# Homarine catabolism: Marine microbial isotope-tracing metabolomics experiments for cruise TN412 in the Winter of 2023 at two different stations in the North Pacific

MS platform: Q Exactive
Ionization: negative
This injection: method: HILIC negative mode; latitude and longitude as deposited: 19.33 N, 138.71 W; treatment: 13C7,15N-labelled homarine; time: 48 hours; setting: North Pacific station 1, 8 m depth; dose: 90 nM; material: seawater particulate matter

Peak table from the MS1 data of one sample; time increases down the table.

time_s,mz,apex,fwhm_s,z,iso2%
48,120.056,2.1e5,4,-,-
48,130.040,1.8e5,6,-,-
48,105.045,1.6e5,5,-,-
48,133.051,1.4e5,7,-,-
48,163.062,1.1e5,14,-,-
48,171.067,9.8e4,14,-,-
48,147.067,9.4e4,7,-,-
48,157.051,8.1e4,13,-,-
48,177.078,5.7e4,12,-,-
48,146.071,4.7e4,28,-,-
48,94.029,4.6e4,15,-,-
48,189.078,4.4e4,13,-,-
48,132.056,2.5e5,11,-,-
48,150.067,9.4e4,10,-,-
50,453.850,3.6e4,9,-,-
51,85.999,3.4e4,8,-,-
52,312.914,3.7e4,7,-,-
52,108.019,3.6e4,5,-,-
52,116.933,3.6e4,11,-,-
53,65.013,2.4e5,6,-,-
53,82.040,2.3e5,7,-,-
53,92.024,1.7e5,6,-,-
53,61.027,6.9e4,17,-,-
54,74.024,5.6e4,21,-,-
54,473.283,5.3e4,62,-,-
55,148.025,3.1e4,9,-,-
56,67.029,3.8e4,6,-,-
57,120.056,1.8e5,4,-,-
57,177.078,4.6e4,7,-,-
57,108.056,4.3e4,8,-,-
58,88.987,4.2e4,13,-,-
58,227.057,3.5e4,7,-,-
58,117.018,3.3e4,13,-,-
59,212.019,5.0e4,16,-,-
59,227.202,3.2e4,6,-,-
59,115.039,4.4e4,20,-,-
59,401.872,3.4e4,12,-,-
60,78.918,3.8e4,8,-,-
60,121.040,3.8e4,7,-,-
61,350.870,2.4e4,4,-,-
